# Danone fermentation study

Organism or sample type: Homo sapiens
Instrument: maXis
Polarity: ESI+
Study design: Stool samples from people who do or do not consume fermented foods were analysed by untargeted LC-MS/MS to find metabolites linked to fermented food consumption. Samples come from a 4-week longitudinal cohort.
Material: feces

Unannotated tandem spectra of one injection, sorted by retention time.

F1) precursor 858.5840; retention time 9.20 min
117.090:20 158.965:12 215.143:16 226.951:43 273.190:12 505.336:15 514.706:14 737.508:15 835.084:14 835.584:24 855.590:13 855.655:45 856.644:21 858.583:100

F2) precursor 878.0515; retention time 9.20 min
843.561:9 844.065:6 873.607:37 874.108:100 874.609:70 875.109:31 875.613:10

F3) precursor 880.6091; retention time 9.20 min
90.976:7 226.952:23 503.328:7 821.561:7 822.924:6 843.568:51 844.054:48 844.480:6 844.569:37 844.695:7 845.079:8 877.723:6 878.628:14 880.608:100

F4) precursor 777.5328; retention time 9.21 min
81.030:5 158.963:4 163.001:4 216.920:8 226.951:10 284.819:3 294.943:4 320.210:3 773.871:6 774.551:5 775.064:7 775.559:6 775.659:3 777.538:100

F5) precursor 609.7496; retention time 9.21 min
81.030:9 87.042:11 117.090:7 200.959:10 227.952:8 264.982:8 521.379:7 546.837:8 579.398:7 590.070:40 590.385:16 590.735:15 607.891:8 609.750:100

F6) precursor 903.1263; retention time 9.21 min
184.886:8 226.951:47 430.923:15 873.602:33 874.107:26 874.611:15 880.606:9 899.658:11 900.151:8 900.626:15 900.678:13 901.138:10 901.610:42 903.128:100

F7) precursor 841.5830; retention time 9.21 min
87.046:18 226.952:17 566.888:10 764.515:10 791.536:18 792.040:15 820.553:55 821.053:36 821.560:26 822.054:13 822.570:12 838.554:9 839.601:11 841.580:100

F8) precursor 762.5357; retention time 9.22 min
101.072:78 117.090:47 157.126:38 158.965:47 226.948:100 267.183:39 438.291:50 438.794:44 496.327:34 621.433:36 727.478:39 737.505:50 739.511:41 757.208:45

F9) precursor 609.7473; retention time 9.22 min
81.031:4 87.043:3 175.133:4 198.121:3 200.953:4 244.161:4 319.775:3 337.100:3 531.054:3 589.537:3 590.075:3 590.403:11 603.411:3 609.748:100

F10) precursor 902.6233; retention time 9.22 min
158.964:8 226.952:11 362.928:6 587.550:6 873.607:13 874.114:16 874.599:5 880.612:4 880.950:7 881.293:5 900.141:6 900.287:7 900.656:7 902.625:100

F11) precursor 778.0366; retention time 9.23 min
87.044:4 90.976:3 158.964:5 184.889:11 200.126:3 200.952:4 226.946:3 243.027:3 284.817:3 757.512:5 774.171:4 775.051:5 775.548:5 778.036:100

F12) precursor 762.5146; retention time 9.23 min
101.072:5 157.126:6 226.952:22 302.202:6 322.209:5 387.232:6 389.251:6 467.302:5 505.335:7 583.886:5 679.464:5 737.501:7 760.032:6 762.511:100

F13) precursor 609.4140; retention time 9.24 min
87.044:2 107.967:2 117.088:2 186.124:2 205.198:2 226.948:4 267.185:2 575.410:2 590.059:5 590.409:2 596.020:2 606.427:2 607.769:2 609.413:100

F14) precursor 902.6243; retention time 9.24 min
158.964:3 226.951:7 430.922:2 566.896:2 873.603:7 874.099:6 874.596:3 880.268:3 880.602:2 880.950:4 899.618:5 900.137:5 900.648:6 902.624:100

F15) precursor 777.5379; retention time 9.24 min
158.962:6 226.951:9 329.903:3 615.422:3 651.487:3 698.495:3 757.022:4 764.531:3 773.528:4 773.669:3 773.858:5 774.500:3 775.054:3 777.534:100

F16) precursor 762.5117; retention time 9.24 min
226.951:8 430.913:7 438.289:7 447.301:7 467.313:7 710.982:5 739.510:5 740.492:7 758.522:7 759.983:5 760.045:8 760.536:11 760.887:5 762.516:100

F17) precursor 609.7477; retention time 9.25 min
90.977:2 117.090:2 175.129:1 200.952:2 226.945:1 247.828:2 255.155:1 337.092:1 337.840:1 438.289:2 590.065:2 590.400:1 607.760:2 609.748:100

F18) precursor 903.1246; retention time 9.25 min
226.950:7 430.911:3 874.097:2 880.281:3 880.606:2 880.960:2 899.609:2 899.675:2 899.961:3 900.145:5 900.661:3 901.141:4 901.604:13 903.125:100

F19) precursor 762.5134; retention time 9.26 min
101.068:8 215.156:6 226.948:10 371.243:8 447.294:9 467.309:7 496.337:6 525.358:5 563.377:8 739.517:12 740.032:10 760.048:7 760.539:13 762.511:100

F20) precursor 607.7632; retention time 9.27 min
117.090:59 157.103:68 158.963:46 200.952:100 213.114:84 216.920:48 255.163:72 331.214:81 337.108:55 363.934:48 447.293:48 467.312:48 487.302:46 605.420:66

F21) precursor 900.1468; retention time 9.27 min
117.090:42 158.961:24 226.952:86 271.156:23 420.888:22 621.433:32 679.457:41 841.579:26 842.262:27 880.274:32 880.608:21 880.943:24 897.659:23 900.145:100

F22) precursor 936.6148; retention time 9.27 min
226.949:61 362.926:34 880.251:27 880.616:22 880.939:16 901.589:22 902.099:17 902.626:97 903.124:100 903.623:61 904.130:48 904.628:16 933.681:48 934.696:24

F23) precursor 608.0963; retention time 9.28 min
117.090:68 186.125:100 226.947:45 248.164:44 267.175:86 273.186:48 331.207:43 336.924:57 380.242:70 429.284:46 439.292:49 505.340:45 605.416:62 606.406:74

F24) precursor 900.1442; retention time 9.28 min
158.962:22 226.952:70 320.867:18 362.933:18 447.290:38 563.376:25 621.416:21 737.510:23 815.033:22 880.931:27 895.580:20 897.622:20 897.663:28 900.155:100

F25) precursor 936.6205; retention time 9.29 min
158.962:12 226.951:33 362.922:14 430.905:9 634.881:13 880.281:9 880.615:14 901.611:13 902.126:7 902.620:100 903.129:98 903.636:32 904.126:27 933.685:16

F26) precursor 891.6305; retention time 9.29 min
115.075:44 117.089:56 158.965:37 175.135:55 226.948:45 273.183:53 302.212:26 841.575:26 887.599:100 888.112:90 888.607:69 889.107:35 889.601:31 889.662:77

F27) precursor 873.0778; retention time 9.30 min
81.031:2 87.044:4 226.952:9 362.924:2 430.908:2 566.886:2 843.566:2 849.574:5 850.074:9 850.582:3 870.095:8 870.594:7 871.094:8 873.077:100

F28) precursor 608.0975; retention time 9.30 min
81.028:75 214.127:53 215.125:55 233.173:59 286.862:83 287.191:53 331.203:59 438.284:61 447.285:67 467.311:58 487.332:56 505.332:52 605.385:100 605.424:91

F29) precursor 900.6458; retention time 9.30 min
158.964:42 216.923:24 226.952:44 505.337:33 563.375:22 587.567:24 619.405:19 737.497:34 738.504:20 842.248:22 872.581:35 880.939:21 897.654:22 900.649:100

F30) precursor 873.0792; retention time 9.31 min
87.044:3 226.951:5 764.849:1 820.549:2 821.050:2 849.576:7 850.071:5 850.584:3 851.085:2 870.104:8 870.551:2 870.605:8 871.104:6 873.080:100

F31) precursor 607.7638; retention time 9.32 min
81.034:60 117.089:100 175.137:40 200.956:51 226.947:39 247.829:73 267.183:39 286.861:48 313.194:43 429.288:52 447.293:85 505.336:63 563.367:39 605.416:47

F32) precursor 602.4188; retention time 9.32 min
90.979:23 226.951:48 244.168:31 247.829:28 267.176:21 351.222:22 365.139:20 371.239:19 380.747:20 409.270:24 438.294:19 599.385:22 599.737:100 600.057:29

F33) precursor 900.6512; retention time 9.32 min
175.130:24 226.953:50 389.253:20 563.366:26 587.554:29 621.418:30 679.462:37 737.510:23 795.552:25 853.589:28 872.576:51 873.078:26 897.654:21 900.651:100

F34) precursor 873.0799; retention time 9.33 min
87.045:2 226.953:3 287.186:1 430.913:2 821.059:2 821.553:1 849.579:8 850.076:5 850.572:4 851.081:2 870.100:8 870.603:8 871.098:4 873.081:100

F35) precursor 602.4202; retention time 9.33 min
81.031:29 158.964:54 226.951:100 233.175:35 331.212:31 409.767:28 438.290:27 447.285:28 467.303:28 563.382:33 599.071:39 599.404:57 599.740:56 600.067:30

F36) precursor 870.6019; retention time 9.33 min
87.045:22 226.952:54 229.141:13 233.171:11 430.918:22 820.553:19 821.054:12 827.566:15 849.577:100 850.075:55 850.579:36 851.086:13 866.608:12 870.597:54

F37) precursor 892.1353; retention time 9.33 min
115.077:30 117.091:61 226.949:41 244.164:26 273.180:34 331.223:30 447.293:26 505.339:29 679.469:22 887.609:26 888.107:100 888.603:52 889.106:54 889.647:45

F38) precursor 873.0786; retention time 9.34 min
87.044:3 203.125:1 226.950:4 566.889:1 821.064:2 849.572:5 850.073:6 850.573:3 851.082:2 870.101:9 870.600:6 871.106:5 871.543:1 873.081:100

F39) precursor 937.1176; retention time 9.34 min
158.963:5 226.949:11 430.914:9 872.580:6 881.282:4 901.620:10 902.104:7 902.621:100 903.020:7 903.125:70 903.634:51 904.130:14 933.684:4 934.687:5

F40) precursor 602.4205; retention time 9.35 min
81.030:63 99.081:42 200.956:35 226.952:69 247.830:43 267.178:39 351.730:43 389.251:46 409.273:36 438.295:76 505.332:40 599.402:63 599.731:100 600.079:50

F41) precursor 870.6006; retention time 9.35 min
87.045:22 158.966:17 226.953:51 362.922:13 820.553:13 821.048:13 849.576:100 850.077:82 850.575:31 851.083:16 851.575:10 866.583:21 867.651:11 870.602:62

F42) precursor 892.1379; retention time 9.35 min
117.088:36 175.132:34 186.122:24 206.139:28 215.146:27 389.268:26 447.297:26 621.418:26 737.502:27 887.605:40 888.105:100 888.607:98 889.110:49 889.607:24

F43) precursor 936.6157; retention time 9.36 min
158.965:7 226.949:33 252.875:5 362.932:5 430.915:6 873.087:5 901.597:6 902.134:7 902.625:100 903.124:88 903.629:48 904.129:20 904.631:11 932.639:8

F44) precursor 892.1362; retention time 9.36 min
117.091:53 215.145:27 226.953:73 273.185:43 302.212:28 563.371:26 621.430:26 679.461:36 737.505:29 887.610:34 888.105:100 888.603:87 889.105:48 889.646:26

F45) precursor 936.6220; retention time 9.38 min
90.974:5 158.962:5 226.950:30 430.912:8 634.879:6 880.609:5 902.623:94 903.127:100 903.626:56 904.122:28 904.624:8 932.149:8 932.647:7 932.724:6

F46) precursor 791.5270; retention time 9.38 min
216.919:16 226.953:26 252.877:10 352.806:9 352.904:10 354.898:11 764.535:18 764.863:38 765.192:36 765.533:10 788.538:9 788.885:11 789.566:13 791.532:100

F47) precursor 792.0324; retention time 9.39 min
99.081:9 216.924:15 226.951:17 488.870:11 765.201:11 765.529:8 765.882:10 769.529:11 788.026:9 789.058:23 789.563:10 789.880:9 790.058:12 792.037:100

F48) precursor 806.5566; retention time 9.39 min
158.964:29 226.951:51 265.962:7 362.930:11 430.868:8 430.908:15 764.515:16 764.853:8 783.872:11 802.542:15 802.602:17 802.871:9 803.539:8 806.552:100

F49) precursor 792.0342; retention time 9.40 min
158.963:8 184.890:9 218.916:7 226.950:12 352.801:7 748.467:7 765.200:12 765.529:18 768.533:17 769.036:11 789.055:16 789.537:11 790.057:7 792.030:100

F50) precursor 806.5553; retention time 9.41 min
158.963:9 200.952:7 216.923:6 226.884:5 226.950:33 430.914:8 764.856:6 764.991:5 783.214:5 802.600:7 803.177:5 803.253:4 803.891:5 806.554:100

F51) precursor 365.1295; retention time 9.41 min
90.977:76 116.051:7 139.114:8 158.963:59 176.977:7 182.896:8 184.890:16 226.918:6 226.950:100 233.957:8 252.878:8 341.985:9 363.251:18 363.283:9

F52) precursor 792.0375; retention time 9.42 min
226.950:7 320.861:4 624.852:4 747.496:6 756.490:5 756.986:5 764.179:4 765.193:13 769.027:6 789.026:4 789.070:6 789.560:10 790.063:6 792.037:100

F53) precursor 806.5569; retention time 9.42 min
200.951:6 226.952:22 362.923:5 430.918:6 764.525:8 782.875:4 783.191:6 783.544:6 784.195:5 802.614:5 802.872:4 803.605:4 804.593:6 806.554:100

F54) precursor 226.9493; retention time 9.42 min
90.977:100 158.964:41 226.947:5

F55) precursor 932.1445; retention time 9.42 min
158.964:6 226.950:13 365.136:5 430.907:6 901.572:5 901.650:4 902.628:21 903.121:24 903.625:8 929.168:5 929.615:4 930.183:4 930.630:22 932.150:100

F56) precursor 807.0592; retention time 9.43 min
216.927:3 226.950:9 782.855:4 783.179:4 783.525:3 783.858:5 784.206:5 785.536:3 803.218:3 803.583:5 803.622:4 804.578:11 805.539:5 807.057:100

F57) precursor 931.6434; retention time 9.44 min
216.925:4 226.950:16 320.870:5 337.101:4 880.942:4 901.604:10 902.103:6 902.624:14 903.115:7 903.625:7 928.615:4 929.172:8 929.669:8 931.646:100

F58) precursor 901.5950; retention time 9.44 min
87.045:6 226.950:19 430.908:4 679.450:4 842.236:5 878.593:11 879.595:7 880.611:4 880.955:5 899.293:7 899.620:13 899.685:4 899.934:5 901.599:100

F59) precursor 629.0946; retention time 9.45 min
117.093:2 157.102:2 158.965:3 215.142:2 226.949:6 267.177:2 389.254:2 409.262:2 609.415:7 609.745:5 610.085:2 627.408:2 627.456:2 629.095:100

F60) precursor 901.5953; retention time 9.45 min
158.967:3 226.950:12 362.929:5 850.081:3 872.585:3 878.594:11 879.105:9 879.607:6 880.285:5 880.613:6 899.132:9 899.625:7 899.938:3 901.599:100

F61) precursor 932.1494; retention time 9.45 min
226.950:10 430.913:4 880.257:3 880.614:3 901.602:8 902.107:7 902.614:7 903.133:7 928.644:3 929.160:3 929.634:3 930.179:4 930.626:19 932.149:100

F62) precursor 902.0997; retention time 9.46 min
87.045:4 158.964:3 226.949:8 362.933:2 878.595:10 879.098:10 879.597:6 880.607:3 898.942:3 899.124:6 899.263:3 899.614:12 900.134:4 902.101:100

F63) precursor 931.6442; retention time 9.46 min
90.980:2 158.964:2 200.948:2 226.949:6 352.899:3 362.931:1 624.858:2 901.601:7 902.096:6 902.616:6 929.170:4 929.665:4 929.734:2 931.646:100

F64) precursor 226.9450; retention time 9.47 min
90.976:100 144.101:5 158.964:37 184.203:5

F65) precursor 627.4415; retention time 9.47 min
147.995:32 158.964:52 175.134:36 186.123:100 216.923:32 226.952:67 291.216:52 389.247:50 420.890:36 505.334:38 602.420:32 621.442:47 624.376:36 625.905:32

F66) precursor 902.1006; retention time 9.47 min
87.045:3 226.953:4 362.928:3 566.883:2 878.601:6 879.100:7 879.607:3 880.611:3 880.960:2 898.947:2 899.118:8 899.620:11 900.132:7 902.100:100

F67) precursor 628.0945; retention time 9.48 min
81.030:9 90.977:10 117.088:7 158.966:11 226.951:33 244.171:7 255.158:6 267.178:8 447.298:9 496.329:12 608.721:7 609.415:9 625.394:7 628.089:100

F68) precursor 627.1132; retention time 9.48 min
117.087:39 158.962:78 184.890:44 226.952:100 233.177:30 247.833:36 352.803:47 389.251:29 447.288:64 488.786:33 622.976:30 623.420:32 624.439:28 625.323:36

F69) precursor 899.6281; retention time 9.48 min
87.045:35 226.951:40 841.600:14 841.912:18 842.252:18 849.570:21 878.599:64 879.097:77 879.601:41 880.093:25 880.265:19 880.609:14 895.625:14 899.628:100

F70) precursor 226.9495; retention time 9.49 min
90.976:100 158.965:54

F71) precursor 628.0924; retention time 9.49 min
81.032:8 117.087:9 158.963:10 175.134:9 226.952:28 247.827:15 267.174:8 313.198:10 329.191:11 389.251:8 488.774:9 496.328:14 626.415:9 628.091:100

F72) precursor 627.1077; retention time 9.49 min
117.090:100 158.967:61 184.889:54 186.118:66 216.922:89 226.952:94 244.164:57 247.832:57 429.287:51 447.289:53 563.376:68 621.424:57 624.429:57 625.315:62

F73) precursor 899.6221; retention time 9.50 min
87.045:27 158.965:14 226.952:25 362.928:13 821.061:12 841.575:31 841.920:22 850.083:15 878.596:100 879.096:84 879.602:55 880.109:16 880.271:12 880.608:31

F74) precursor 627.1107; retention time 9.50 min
81.031:39 117.092:57 157.102:36 175.136:31 186.127:49 215.145:54 226.952:100 244.162:31 286.866:34 331.215:40 438.289:53 505.341:39 621.425:34 627.104:32

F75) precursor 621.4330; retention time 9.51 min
186.122:29 226.950:27 244.170:27 247.831:22 248.163:24 273.189:32 389.253:25 409.262:37 618.405:30 618.743:77 619.074:62 619.374:100 619.753:44 621.424:58

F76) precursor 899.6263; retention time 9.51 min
87.045:42 158.964:17 226.953:55 841.579:19 841.904:22 849.577:23 855.581:19 878.597:100 879.096:78 879.597:52 880.101:32 880.607:17 880.951:17 899.622:82

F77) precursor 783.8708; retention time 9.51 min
158.964:15 184.886:10 226.952:20 362.925:9 720.635:16 764.194:41 764.526:38 767.859:15 780.522:13 781.204:15 781.524:13 781.861:12 782.026:13 783.872:100

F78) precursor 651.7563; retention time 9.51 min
337.104:100 338.105:19 628.093:7 628.433:7 628.760:82 629.095:75 629.289:6 629.430:53 629.762:31 630.087:5 630.220:6 648.438:10 648.775:6 649.436:6

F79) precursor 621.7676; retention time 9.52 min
117.092:56 157.103:23 186.124:34 215.142:24 226.952:23 247.833:38 248.165:34 273.187:27 409.270:24 618.403:28 618.746:99 619.078:87 619.374:100 619.427:98

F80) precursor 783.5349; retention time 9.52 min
87.046:7 187.045:6 226.952:12 729.958:6 764.201:33 764.529:42 764.857:26 765.187:14 765.563:11 780.517:11 781.219:8 781.532:14 781.886:11 783.532:100

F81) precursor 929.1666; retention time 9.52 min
216.921:15 226.951:57 313.215:16 389.248:22 447.294:21 505.333:33 621.426:16 679.457:34 737.499:32 795.544:26 879.130:15 901.602:18 902.623:15 929.166:100

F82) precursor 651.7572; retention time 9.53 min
158.966:6 226.952:11 337.104:100 338.106:12 400.988:5 628.089:5 628.760:100 629.094:99 629.432:55 629.767:32 630.096:6 637.685:7 648.427:7 649.447:14

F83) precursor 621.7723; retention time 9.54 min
81.031:42 117.092:41 216.925:23 226.951:20 247.831:21 389.263:21 409.267:25 447.295:21 467.310:26 525.355:22 618.744:44 619.077:51 619.372:100 619.748:28

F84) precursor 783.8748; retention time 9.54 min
87.044:8 184.891:9 226.950:14 379.917:7 523.406:5 764.188:18 764.526:21 765.199:15 781.222:7 781.532:9 781.582:7 781.785:8 781.893:13 783.874:100

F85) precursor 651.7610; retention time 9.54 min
226.961:15 243.949:8 337.104:100 338.108:15 362.928:6 628.081:7 628.764:99 629.097:95 629.433:81 629.764:52 630.103:9 637.432:6 648.103:7 649.448:9

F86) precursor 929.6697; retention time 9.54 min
158.967:16 175.132:16 226.951:51 389.257:15 420.903:15 448.301:17 563.374:30 621.421:24 679.458:26 737.513:16 795.538:28 901.601:28 923.712:18 929.666:100

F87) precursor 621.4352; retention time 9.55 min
117.091:43 186.119:35 226.948:28 244.172:30 247.828:28 273.189:26 302.210:25 409.266:34 467.305:24 467.824:24 618.750:41 619.082:55 619.379:100 619.758:52

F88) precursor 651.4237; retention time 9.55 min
226.955:9 337.103:97 338.109:13 628.762:86 629.093:100 629.430:68 629.767:31 630.090:13 630.431:9 648.111:12 648.367:7 648.433:19 648.779:10 649.443:10

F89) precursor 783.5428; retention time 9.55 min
187.037:4 226.949:17 720.647:5 764.200:8 764.524:9 764.867:10 765.522:5 779.519:6 780.514:4 781.208:6 781.535:7 781.873:5 781.922:5 783.539:100

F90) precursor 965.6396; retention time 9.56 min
226.953:20 337.104:7 362.921:7 930.635:4 931.140:4 931.645:100 932.146:80 932.647:58 933.153:24 933.638:5 933.670:6 961.149:4 961.644:7 965.644:5

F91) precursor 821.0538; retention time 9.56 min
216.921:6 226.953:10 583.876:4 764.514:13 786.551:5 792.042:4 797.557:5 798.056:6 798.555:4 817.624:4 818.073:7 818.582:10 819.085:7 821.055:100
